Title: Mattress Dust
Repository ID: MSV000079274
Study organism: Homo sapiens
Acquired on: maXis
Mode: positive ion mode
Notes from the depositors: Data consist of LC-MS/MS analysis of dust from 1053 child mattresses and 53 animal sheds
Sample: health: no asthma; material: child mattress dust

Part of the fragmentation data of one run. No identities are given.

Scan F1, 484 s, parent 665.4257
101.058 (5), 103.075 (4), 133.085 (18), 145.121 (8), 147.100 (7), 151.084 (5), 159.137 (7), 177.113 (14), 178.115 (5), 189.147 (6), 191.127 (7), 203.159 (4), 204.131 (5), 205.144 (5), 235.154 (4), 637.388 (4), 663.410 (4), 665.426 (100)

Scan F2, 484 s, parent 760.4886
103.075 (5), 133.086 (12), 145.121 (7), 159.139 (10), 164.116 (3), 173.113 (3), 177.113 (11), 179.114 (5), 186.121 (6), 199.094 (4), 201.127 (3), 203.159 (6), 230.153 (5), 359.204 (5), 478.296 (3), 561.359 (4), 758.805 (6), 760.486 (100)

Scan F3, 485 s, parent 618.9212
101.058 (19), 103.075 (20), 131.087 (24), 133.085 (100), 145.121 (45), 147.100 (39), 159.137 (54), 164.110 (20), 175.133 (20), 177.112 (71), 191.127 (30), 203.167 (23), 205.143 (23), 208.137 (19), 215.144 (21), 373.227 (20), 461.267 (22), 616.713 (19)

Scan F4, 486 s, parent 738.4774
115.109 (4), 133.085 (14), 145.122 (5), 147.101 (10), 159.136 (6), 177.115 (7), 191.127 (6), 192.134 (5), 203.166 (8), 205.140 (5), 208.138 (3), 230.145 (4), 285.184 (3), 385.259 (4), 389.215 (4), 403.228 (4), 735.454 (3), 738.471 (100)

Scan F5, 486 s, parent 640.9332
133.085 (100), 145.123 (38), 147.101 (46), 159.140 (54), 171.122 (34), 177.111 (83), 179.117 (29), 186.125 (29), 191.127 (32), 193.131 (24), 199.093 (27), 203.163 (51), 205.147 (30), 301.158 (22), 359.202 (29), 373.219 (26), 403.233 (27), 417.242 (24)

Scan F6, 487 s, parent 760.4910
103.075 (7), 131.106 (3), 133.086 (21), 145.122 (8), 147.103 (7), 159.137 (11), 173.119 (3), 177.112 (9), 186.124 (6), 191.127 (6), 201.129 (4), 213.109 (4), 419.268 (4), 621.391 (4), 695.411 (4), 758.483 (5), 758.813 (7), 760.485 (100)

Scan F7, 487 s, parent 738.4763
101.059 (5), 129.090 (3), 131.086 (3), 133.086 (14), 145.120 (8), 147.102 (5), 157.103 (3), 159.137 (4), 164.109 (3), 177.112 (9), 186.120 (7), 189.147 (6), 191.128 (6), 203.163 (3), 283.191 (3), 417.247 (3), 735.972 (3), 738.473 (100)

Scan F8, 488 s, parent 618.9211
101.095 (23), 103.075 (46), 109.072 (33), 133.085 (100), 145.122 (34), 147.103 (60), 159.138 (54), 177.111 (59), 186.126 (31), 191.129 (50), 193.131 (46), 203.165 (44), 213.108 (34), 235.153 (26), 329.195 (24), 447.264 (24), 462.266 (25), 519.316 (30)

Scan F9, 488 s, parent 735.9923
101.095 (23), 103.074 (32), 129.090 (40), 131.107 (24), 133.085 (100), 145.121 (54), 147.100 (68), 159.136 (34), 173.099 (22), 175.099 (30), 177.111 (73), 179.115 (53), 186.122 (55), 189.146 (52), 191.126 (34), 203.163 (26), 734.125 (27), 734.465 (56)

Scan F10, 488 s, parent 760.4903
117.089 (6), 131.104 (6), 133.085 (17), 145.122 (11), 147.102 (12), 159.137 (12), 161.114 (5), 173.095 (5), 179.115 (6), 186.125 (6), 191.125 (4), 193.127 (4), 215.142 (5), 237.155 (4), 429.289 (5), 447.255 (4), 758.463 (4), 760.485 (100)

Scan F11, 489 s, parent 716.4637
103.075 (7), 131.085 (5), 133.084 (15), 145.121 (10), 147.102 (10), 159.137 (7), 172.111 (4), 177.111 (8), 186.124 (4), 189.149 (6), 191.126 (5), 201.126 (4), 205.141 (4), 208.140 (4), 213.109 (5), 417.245 (4), 714.777 (6), 716.460 (100)

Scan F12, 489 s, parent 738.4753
103.075 (3), 124.082 (3), 129.090 (3), 133.085 (10), 145.120 (6), 147.101 (6), 159.137 (5), 177.111 (5), 179.114 (4), 186.121 (3), 189.146 (3), 191.127 (3), 203.166 (4), 208.137 (3), 235.155 (3), 266.180 (3), 735.952 (4), 738.473 (100)

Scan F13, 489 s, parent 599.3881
103.074 (4), 133.085 (13), 145.122 (3), 147.101 (3), 159.137 (8), 173.117 (3), 177.113 (4), 186.123 (3), 191.128 (6), 193.132 (6), 203.164 (5), 213.109 (4), 247.194 (3), 403.237 (3), 417.247 (3), 517.369 (3), 597.386 (3), 599.387 (100)

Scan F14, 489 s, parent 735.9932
101.060 (24), 133.085 (100), 143.107 (24), 145.121 (49), 147.102 (44), 159.137 (60), 164.112 (36), 177.113 (86), 179.115 (26), 186.118 (31), 203.164 (45), 208.135 (32), 217.179 (27), 221.143 (29), 230.147 (24), 733.122 (25), 734.127 (45), 734.458 (84)

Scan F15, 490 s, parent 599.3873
103.074 (2), 115.111 (2), 133.084 (11), 146.093 (2), 147.102 (3), 159.136 (3), 177.111 (5), 189.148 (2), 191.127 (2), 205.145 (2), 222.149 (2), 371.242 (2), 417.246 (3), 517.368 (12), 518.372 (2), 596.884 (2), 597.373 (2), 599.387 (100)

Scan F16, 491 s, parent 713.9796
101.057 (33), 103.075 (24), 133.085 (100), 145.121 (55), 147.101 (31), 151.084 (25), 157.099 (34), 159.137 (49), 173.116 (23), 175.097 (30), 177.111 (78), 186.126 (29), 189.149 (23), 191.127 (66), 193.130 (24), 201.127 (23), 203.161 (54), 208.135 (25)

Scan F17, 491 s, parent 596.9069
101.094 (14), 133.085 (31), 145.121 (16), 147.102 (10), 159.136 (20), 161.114 (10), 177.112 (36), 186.121 (13), 191.126 (15), 203.168 (10), 213.109 (18), 327.212 (11), 329.192 (15), 377.202 (12), 431.259 (14), 489.303 (11), 517.371 (100), 518.375 (41)

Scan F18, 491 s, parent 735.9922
101.056 (16), 115.110 (17), 133.086 (57), 145.121 (44), 147.102 (39), 159.137 (47), 173.154 (20), 177.111 (51), 186.121 (18), 191.129 (45), 193.133 (22), 199.089 (19), 203.166 (16), 208.135 (28), 213.112 (22), 215.141 (19), 734.126 (63), 734.452 (100)

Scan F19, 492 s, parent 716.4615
103.074 (3), 115.109 (3), 133.086 (9), 145.120 (9), 147.101 (6), 159.137 (7), 177.112 (11), 179.113 (3), 189.148 (5), 201.126 (3), 203.166 (3), 213.105 (3), 215.145 (3), 235.150 (3), 713.452 (4), 714.454 (4), 714.778 (3), 716.459 (100)

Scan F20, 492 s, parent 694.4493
103.074 (6), 133.084 (11), 145.122 (6), 147.101 (5), 159.138 (6), 164.109 (4), 177.112 (13), 179.115 (4), 186.125 (3), 191.124 (5), 193.131 (5), 203.163 (4), 205.144 (3), 208.134 (5), 215.147 (3), 403.228 (3), 691.431 (3), 694.446 (100)

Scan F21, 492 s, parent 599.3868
103.073 (5), 133.085 (13), 147.102 (7), 159.137 (7), 175.098 (4), 177.113 (8), 187.112 (5), 189.149 (4), 191.128 (6), 203.162 (4), 475.301 (4), 503.316 (3), 517.370 (62), 518.373 (21), 519.378 (6), 533.324 (3), 596.364 (5), 599.385 (100)

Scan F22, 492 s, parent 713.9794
133.085 (100), 145.122 (49), 147.102 (40), 159.138 (46), 177.112 (56), 179.114 (24), 186.125 (36), 189.147 (35), 191.127 (39), 193.131 (23), 199.095 (23), 203.163 (30), 205.139 (21), 208.137 (21), 213.111 (22), 237.156 (27), 373.213 (24), 403.232 (21)

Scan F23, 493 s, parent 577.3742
133.087 (12), 145.124 (3), 147.102 (5), 159.138 (4), 171.119 (4), 173.097 (4), 177.111 (17), 179.120 (3), 191.125 (5), 271.153 (4), 359.204 (3), 373.215 (4), 389.219 (4), 417.242 (3), 461.276 (3), 574.847 (3), 575.278 (4), 577.372 (100)

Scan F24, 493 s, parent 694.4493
101.057 (2), 103.074 (3), 129.091 (2), 133.085 (8), 145.121 (6), 147.101 (5), 159.138 (3), 175.096 (3), 177.111 (6), 203.163 (2), 208.136 (4), 213.108 (2), 215.147 (2), 230.147 (2), 245.158 (2), 417.247 (3), 461.274 (3), 694.447 (100)

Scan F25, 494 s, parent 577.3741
103.072 (4), 133.086 (10), 159.140 (4), 177.110 (5), 178.114 (3), 191.125 (3), 193.133 (5), 213.112 (2), 230.146 (3), 373.224 (5), 385.243 (2), 443.302 (3), 533.313 (3), 551.346 (3), 574.357 (2), 574.878 (3), 575.280 (4), 577.374 (100)

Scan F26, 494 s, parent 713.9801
133.085 (91), 145.120 (49), 147.102 (51), 159.137 (100), 164.110 (20), 177.113 (64), 179.116 (38), 186.125 (34), 189.146 (21), 191.127 (44), 199.091 (23), 203.166 (30), 230.152 (25), 237.157 (20), 252.164 (20), 301.170 (20), 359.205 (22), 423.271 (20)

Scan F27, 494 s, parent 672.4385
103.075 (4), 133.085 (17), 145.122 (6), 147.101 (8), 159.137 (6), 161.113 (4), 166.087 (4), 177.111 (7), 186.122 (4), 187.117 (3), 189.147 (3), 191.128 (6), 199.093 (3), 245.144 (3), 259.172 (3), 417.254 (4), 670.747 (8), 672.434 (100)

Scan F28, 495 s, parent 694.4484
103.075 (4), 117.092 (3), 133.086 (16), 145.121 (7), 147.102 (5), 159.138 (7), 177.112 (10), 199.089 (4), 201.130 (3), 203.165 (5), 235.156 (3), 237.155 (3), 279.178 (3), 359.199 (3), 403.228 (5), 691.440 (3), 691.940 (3), 694.448 (100)

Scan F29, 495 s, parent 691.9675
103.074 (25), 133.085 (100), 145.123 (51), 147.104 (42), 158.092 (23), 159.138 (39), 164.108 (29), 177.113 (97), 179.114 (32), 186.124 (30), 189.148 (42), 191.127 (42), 203.166 (44), 215.140 (24), 257.135 (23), 461.276 (26), 690.100 (46), 690.432 (71)

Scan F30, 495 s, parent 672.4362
103.073 (5), 129.090 (6), 131.106 (4), 133.085 (12), 145.121 (5), 147.101 (7), 159.137 (6), 164.111 (3), 177.112 (8), 186.122 (3), 191.128 (6), 199.094 (3), 203.164 (5), 669.414 (4), 669.931 (3), 670.426 (3), 670.745 (7), 672.433 (100)

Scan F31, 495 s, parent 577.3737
101.058 (2), 131.084 (4), 133.085 (9), 147.101 (4), 151.084 (3), 158.093 (3), 159.138 (5), 161.120 (3), 177.114 (5), 180.101 (2), 189.150 (3), 193.130 (3), 203.157 (3), 461.266 (2), 547.848 (2), 574.363 (2), 575.363 (3), 577.373 (100)

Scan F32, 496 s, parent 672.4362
103.074 (5), 129.091 (3), 133.085 (8), 145.122 (6), 147.101 (5), 159.138 (7), 172.106 (2), 177.112 (7), 179.113 (3), 186.122 (3), 189.150 (3), 191.127 (4), 359.197 (3), 417.247 (3), 669.925 (3), 670.418 (3), 670.753 (3), 672.434 (100)

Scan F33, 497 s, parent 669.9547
101.095 (25), 103.075 (33), 129.090 (19), 133.085 (100), 143.105 (16), 145.121 (51), 147.101 (56), 159.138 (39), 177.111 (62), 179.116 (19), 186.122 (26), 189.148 (20), 191.127 (51), 193.132 (21), 199.095 (20), 203.167 (17), 205.144 (32), 213.109 (16)

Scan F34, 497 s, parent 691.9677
103.074 (32), 133.085 (100), 145.123 (38), 147.101 (38), 159.136 (50), 173.097 (16), 177.113 (29), 179.117 (19), 186.126 (17), 189.148 (23), 191.128 (34), 199.094 (17), 203.162 (17), 215.144 (18), 221.140 (18), 237.160 (21), 690.096 (62), 690.433 (67)

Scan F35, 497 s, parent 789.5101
102.068 (3), 103.075 (3), 133.085 (12), 138.093 (4), 145.122 (5), 147.101 (3), 159.136 (8), 164.113 (4), 177.112 (5), 186.124 (6), 189.148 (5), 191.127 (5), 203.161 (3), 237.160 (5), 291.218 (3), 429.281 (3), 786.993 (3), 789.507 (100)

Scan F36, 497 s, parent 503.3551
218.060 (5), 503.356 (100)

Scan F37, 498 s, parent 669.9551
101.060 (28), 133.085 (100), 145.121 (46), 147.101 (51), 159.138 (94), 161.117 (24), 177.113 (76), 179.118 (32), 186.123 (36), 189.146 (25), 191.127 (30), 193.132 (36), 199.094 (34), 203.164 (32), 213.110 (25), 361.217 (23), 387.238 (31), 417.247 (24)

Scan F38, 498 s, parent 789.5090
115.110 (5), 129.090 (3), 133.085 (17), 147.102 (9), 159.137 (14), 164.114 (4), 165.107 (4), 177.112 (9), 186.125 (4), 191.124 (8), 193.135 (7), 203.161 (9), 208.136 (5), 315.176 (4), 385.260 (5), 693.473 (4), 786.507 (4), 789.506 (100)

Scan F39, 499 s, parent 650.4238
133.086 (13), 145.122 (5), 147.100 (4), 158.094 (3), 159.136 (6), 161.119 (3), 177.113 (6), 189.144 (3), 191.127 (5), 192.125 (3), 193.132 (3), 199.093 (4), 203.162 (5), 213.110 (3), 315.177 (2), 359.201 (2), 417.249 (3), 650.422 (100)

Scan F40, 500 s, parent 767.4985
103.074 (5), 133.085 (13), 145.121 (7), 157.103 (4), 159.138 (8), 172.109 (4), 177.111 (14), 179.114 (5), 186.124 (6), 189.151 (6), 191.126 (6), 193.131 (4), 203.162 (4), 205.145 (5), 208.136 (4), 259.169 (5), 764.493 (4), 767.494 (100)

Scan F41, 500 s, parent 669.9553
101.059 (25), 103.073 (42), 131.067 (22), 133.085 (100), 145.122 (50), 147.101 (46), 159.138 (77), 164.111 (28), 177.113 (65), 179.113 (37), 186.124 (44), 191.127 (36), 199.097 (30), 201.128 (33), 203.166 (31), 215.144 (27), 373.221 (23), 475.291 (25)

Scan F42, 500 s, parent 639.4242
103.075 (29), 133.085 (62), 145.122 (44), 147.101 (39), 159.138 (100), 177.111 (59), 179.117 (28), 191.128 (59), 193.133 (29), 195.110 (21), 199.094 (26), 203.163 (24), 205.143 (34), 213.109 (23), 215.143 (19), 389.217 (20), 447.251 (24), 621.378 (19)

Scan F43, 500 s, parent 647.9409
131.087 (30), 131.107 (28), 133.085 (74), 145.121 (75), 147.102 (100), 159.139 (71), 177.113 (58), 179.117 (30), 186.123 (36), 189.150 (43), 191.128 (58), 193.132 (36), 203.164 (29), 221.137 (31), 223.142 (29), 235.153 (35), 345.187 (41), 417.249 (28)

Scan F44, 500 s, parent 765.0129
101.093 (21), 131.108 (39), 133.085 (100), 145.122 (68), 147.102 (39), 159.137 (71), 164.110 (21), 177.114 (58), 179.114 (30), 186.123 (41), 189.148 (39), 203.165 (18), 213.111 (22), 237.160 (26), 247.202 (24), 291.229 (27), 417.244 (18), 431.264 (17)

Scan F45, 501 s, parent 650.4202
103.077 (3), 133.085 (8), 145.120 (7), 147.099 (6), 159.138 (7), 161.116 (4), 177.111 (7), 186.126 (3), 189.146 (4), 191.127 (4), 205.145 (2), 208.134 (3), 221.139 (3), 223.142 (3), 235.152 (3), 519.309 (3), 647.921 (3), 650.421 (100)

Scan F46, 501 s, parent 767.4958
129.088 (5), 133.086 (10), 145.122 (4), 147.103 (8), 159.138 (11), 177.111 (10), 191.128 (5), 193.133 (5), 199.095 (5), 203.166 (6), 208.133 (4), 213.107 (4), 215.144 (4), 237.157 (5), 247.206 (5), 291.231 (6), 359.207 (5), 767.494 (100)

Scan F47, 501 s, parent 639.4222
103.075 (32), 104.079 (20), 131.106 (27), 133.085 (83), 145.122 (44), 147.100 (66), 159.137 (100), 177.111 (83), 186.123 (49), 189.148 (41), 191.127 (41), 199.093 (19), 203.163 (39), 215.145 (34), 373.217 (19), 417.246 (30), 431.256 (19), 461.269 (21)

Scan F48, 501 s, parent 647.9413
103.075 (19), 131.106 (19), 133.086 (100), 145.121 (33), 147.103 (23), 158.092 (17), 159.138 (75), 165.105 (21), 177.113 (40), 189.147 (24), 191.126 (33), 199.093 (24), 203.165 (20), 213.107 (20), 221.136 (17), 315.176 (28), 646.074 (47), 646.403 (21)

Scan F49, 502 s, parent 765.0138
103.073 (18), 115.110 (23), 133.085 (100), 145.121 (29), 147.099 (31), 159.136 (49), 177.112 (59), 179.114 (18), 186.124 (40), 189.146 (17), 191.129 (28), 199.092 (16), 203.162 (24), 208.133 (21), 237.154 (16), 247.206 (31), 291.232 (29), 417.243 (18)

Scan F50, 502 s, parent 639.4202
133.086 (100), 145.122 (61), 147.101 (46), 159.138 (78), 177.112 (53), 186.123 (33), 191.126 (38), 199.094 (26), 203.165 (27), 205.145 (18), 208.134 (22), 213.110 (19), 217.181 (19), 271.149 (21), 315.181 (21), 359.208 (21), 373.218 (22), 577.364 (18)

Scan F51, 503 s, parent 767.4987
101.059 (4), 103.075 (6), 109.074 (4), 133.085 (17), 145.122 (5), 147.099 (9), 158.088 (4), 159.138 (6), 165.090 (5), 177.112 (15), 179.113 (4), 186.121 (7), 191.127 (4), 208.138 (8), 247.204 (10), 291.232 (12), 764.990 (4), 767.494 (100)

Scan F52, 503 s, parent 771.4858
133.086 (5), 177.108 (3), 189.153 (2), 205.139 (2), 259.167 (2), 767.486 (6), 767.992 (15), 768.498 (18), 768.812 (2), 768.996 (12), 769.140 (3), 769.487 (4), 771.486 (100)

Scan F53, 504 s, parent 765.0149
117.092 (33), 129.091 (34), 133.086 (100), 145.120 (46), 147.100 (59), 157.099 (32), 159.138 (96), 164.110 (36), 177.111 (90), 189.145 (42), 194.124 (32), 209.114 (33), 244.166 (49), 247.205 (46), 291.231 (81), 387.240 (36), 635.393 (31), 763.499 (38)

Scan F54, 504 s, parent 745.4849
103.074 (4), 131.105 (5), 133.086 (10), 145.123 (5), 147.101 (7), 159.137 (7), 175.095 (3), 177.112 (11), 186.125 (3), 189.150 (6), 191.131 (4), 203.163 (3), 205.143 (4), 208.138 (4), 213.111 (5), 359.210 (3), 743.440 (8), 745.482 (100)

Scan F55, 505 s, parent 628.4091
103.076 (4), 131.087 (4), 133.086 (11), 134.088 (3), 145.122 (5), 147.100 (6), 158.094 (4), 159.138 (4), 161.118 (3), 165.100 (3), 177.112 (5), 179.115 (4), 191.127 (7), 203.164 (3), 205.146 (4), 626.409 (5), 626.719 (5), 628.407 (100)

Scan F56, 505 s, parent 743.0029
103.074 (37), 115.113 (29), 129.094 (30), 133.086 (100), 145.122 (93), 147.102 (73), 159.138 (74), 164.110 (34), 177.113 (77), 186.122 (73), 191.129 (40), 193.132 (48), 203.164 (64), 205.142 (41), 208.137 (42), 213.110 (40), 235.153 (33), 739.468 (64)

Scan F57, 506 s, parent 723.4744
103.074 (5), 131.106 (4), 133.086 (27), 145.120 (9), 147.101 (11), 159.138 (10), 177.112 (13), 179.117 (4), 186.123 (5), 191.127 (6), 193.131 (4), 201.129 (4), 203.163 (7), 247.203 (4), 273.219 (4), 291.231 (6), 359.201 (5), 723.468 (100)

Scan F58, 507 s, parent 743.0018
103.072 (37), 133.085 (62), 145.121 (37), 147.101 (84), 151.086 (31), 159.137 (100), 164.112 (37), 171.120 (38), 177.111 (84), 186.123 (50), 191.128 (51), 199.094 (52), 208.133 (48), 237.158 (33), 329.194 (34), 739.462 (42), 740.130 (30), 741.437 (40)

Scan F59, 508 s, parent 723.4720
103.073 (3), 133.085 (19), 145.122 (5), 147.102 (11), 159.139 (6), 177.112 (12), 179.116 (3), 186.122 (3), 189.148 (5), 191.127 (6), 203.165 (4), 205.143 (5), 213.107 (4), 215.148 (3), 247.203 (3), 291.230 (6), 333.189 (3), 723.470 (100)

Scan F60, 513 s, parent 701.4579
101.059 (3), 103.075 (4), 133.086 (14), 145.121 (3), 147.102 (7), 159.138 (14), 177.112 (14), 186.122 (6), 189.146 (3), 191.127 (7), 193.132 (4), 203.164 (4), 205.145 (4), 215.142 (3), 315.177 (4), 417.248 (3), 698.451 (4), 701.456 (100)

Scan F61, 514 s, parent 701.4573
103.074 (4), 133.085 (13), 145.122 (3), 147.102 (6), 159.137 (9), 165.099 (3), 177.111 (8), 186.124 (5), 189.148 (3), 191.130 (6), 193.130 (4), 199.095 (3), 208.136 (3), 215.142 (3), 417.244 (4), 431.259 (3), 699.417 (3), 701.456 (100)

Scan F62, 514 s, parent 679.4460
103.074 (11), 131.104 (4), 133.085 (25), 145.121 (8), 147.099 (11), 159.137 (12), 177.111 (17), 180.104 (4), 189.147 (3), 191.127 (10), 193.130 (5), 203.161 (7), 205.143 (3), 213.110 (6), 215.145 (6), 235.154 (5), 359.204 (4), 679.442 (100)

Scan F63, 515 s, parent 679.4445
101.058 (4), 103.073 (4), 133.085 (24), 145.122 (5), 147.100 (9), 159.138 (9), 177.112 (14), 179.117 (4), 186.122 (4), 189.142 (4), 191.128 (7), 203.164 (7), 205.144 (3), 213.111 (5), 359.210 (3), 461.282 (4), 577.359 (4), 679.442 (100)

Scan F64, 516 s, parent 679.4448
103.074 (6), 115.110 (3), 129.091 (4), 131.085 (4), 133.085 (20), 145.122 (3), 147.101 (12), 159.138 (11), 160.137 (3), 177.111 (9), 186.125 (5), 191.128 (5), 193.131 (5), 199.096 (4), 203.164 (10), 373.215 (7), 676.436 (4), 679.442 (100)

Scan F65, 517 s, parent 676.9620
103.074 (25), 129.090 (21), 131.091 (21), 133.086 (100), 145.122 (34), 147.102 (52), 158.088 (23), 159.138 (77), 161.119 (28), 177.112 (66), 186.122 (34), 189.147 (24), 191.128 (50), 193.132 (23), 205.142 (28), 359.205 (23), 417.244 (22), 461.279 (24)

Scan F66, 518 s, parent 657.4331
103.074 (6), 133.086 (16), 145.122 (8), 147.102 (10), 159.137 (9), 161.120 (4), 177.112 (15), 186.122 (8), 189.148 (5), 191.127 (9), 199.091 (4), 203.164 (6), 205.144 (6), 213.107 (4), 215.146 (7), 315.182 (4), 461.272 (4), 657.429 (100)

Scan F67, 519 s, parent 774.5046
127.077 (3), 133.084 (9), 145.122 (6), 147.102 (6), 159.137 (11), 160.142 (3), 177.112 (4), 186.123 (4), 191.128 (4), 203.167 (3), 205.144 (4), 208.135 (3), 215.145 (3), 217.175 (3), 257.138 (3), 403.226 (3), 772.804 (5), 774.502 (100)

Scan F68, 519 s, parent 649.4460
103.075 (3), 129.092 (3), 131.087 (2), 133.084 (13), 145.123 (6), 147.101 (6), 159.138 (8), 164.109 (2), 177.112 (7), 191.130 (4), 193.132 (2), 203.165 (3), 205.144 (2), 215.143 (3), 359.204 (3), 417.253 (2), 429.281 (2), 649.450 (100)

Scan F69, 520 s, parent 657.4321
101.060 (3), 101.096 (4), 103.074 (4), 133.085 (21), 145.121 (8), 147.101 (10), 159.138 (15), 177.111 (11), 186.126 (4), 191.126 (9), 193.133 (5), 199.092 (3), 203.162 (3), 213.109 (5), 431.265 (3), 654.427 (5), 655.425 (4), 657.428 (100)

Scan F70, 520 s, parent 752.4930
103.076 (4), 115.111 (3), 131.086 (4), 133.085 (6), 145.122 (8), 147.102 (6), 159.137 (6), 161.116 (3), 171.118 (3), 177.111 (6), 186.122 (5), 191.129 (4), 193.128 (4), 203.164 (6), 213.108 (3), 215.143 (5), 385.257 (4), 752.491 (100)

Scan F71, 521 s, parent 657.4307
103.075 (7), 115.109 (5), 133.085 (20), 145.121 (8), 147.101 (6), 159.136 (12), 177.111 (10), 191.129 (5), 193.131 (4), 199.093 (5), 205.141 (4), 235.151 (4), 403.230 (6), 431.261 (4), 459.289 (4), 654.424 (7), 655.419 (4), 657.430 (100)

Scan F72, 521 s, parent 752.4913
101.059 (3), 133.084 (10), 145.122 (8), 147.100 (7), 159.137 (6), 173.109 (3), 177.110 (7), 179.114 (3), 186.121 (3), 189.151 (3), 191.126 (4), 203.165 (4), 237.158 (3), 244.168 (3), 371.238 (3), 385.258 (3), 725.455 (3), 752.486 (100)

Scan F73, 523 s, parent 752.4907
103.075 (5), 133.084 (11), 145.121 (6), 147.101 (4), 159.137 (6), 164.110 (8), 177.112 (8), 186.120 (5), 191.127 (5), 199.093 (4), 203.165 (7), 213.106 (3), 215.145 (3), 359.204 (3), 387.238 (3), 417.249 (4), 431.251 (5), 752.488 (100)

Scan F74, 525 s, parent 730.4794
101.057 (4), 103.074 (5), 129.090 (3), 133.086 (10), 143.106 (5), 145.120 (5), 147.102 (10), 159.139 (7), 161.116 (4), 164.109 (4), 173.153 (3), 177.111 (8), 191.124 (6), 193.132 (6), 373.222 (5), 728.464 (4), 728.792 (12), 730.476 (100)
